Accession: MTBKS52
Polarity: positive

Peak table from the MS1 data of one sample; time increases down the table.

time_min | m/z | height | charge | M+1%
4.72 | 533.165 | 3.8e1 | - | -
4.73 | 557.125 | 8.5e1 | - | -
4.73 | 754.183 | 5.4e1 | - | -
4.73 | 735.833 | 2.5e1 | - | -
4.74 | 735.847 | 3.5e1 | - | -
4.74 | 287.047 | 3.2e1 | - | -
4.74 | 964.170 | 1.7e1 | - | -
4.75 | 625.119 | 4.9e1 | - | -
4.75 | 963.201 | 2.2e1 | - | -
4.77 | 802.159 | 6.2e1 | - | -
4.77 | 128.956 | 4.0e1 | - | -
4.79 | 130.010 | 2.2e1 | - | -
4.80 | 706.240 | 2.0e1 | - | -
4.81 | 578.118 | 4.7e1 | - | -
4.82 | 624.232 | 7.1e1 | - | -
4.84 | 823.130 | 7.2e1 | - | -
4.84 | 148.052 | 2.6e1 | - | -
4.84 | 851.201 | 2.3e1 | - | -
4.85 | 1601.272 | 8.7e1 | 1 | 64
4.85 | 855.075 | 7.8e1 | - | -
4.85 | 854.061 | 5.9e1 | - | -
4.85 | 833.133 | 4.5e1 | - | -
4.85 | 428.052 | 3.4e1 | - | -
4.85 | 828.090 | 2.6e1 | - | -
4.85 | 808.194 | 2.1e1 | - | -
4.85 | 177.051 | 7.8e1 | - | -
4.85 | 1624.190 | 4.1e1 | 1 | 105
4.85 | 763.109 | 3.4e1 | - | -
4.85 | 195.065 | 1.6e1 | - | -
4.86 | 745.141 | 6.7e1 | - | -
4.86 | 1594.157 | 5.7e1 | 1 | 118
4.86 | 795.075 | 4.8e1 | - | -
4.86 | 1511.254 | 4.5e1 | - | -
4.86 | 817.134 | 3.0e1 | - | -
4.87 | 1571.258 | 8.4e1 | 1 | 99
4.87 | 770.132 | 7.4e1 | - | -
4.87 | 211.127 | 4.7e1 | - | -
4.87 | 1564.181 | 3.9e1 | - | -
4.88 | 797.609 | 5.2e1 | - | -
4.88 | 798.093 | 4.1e1 | - | -
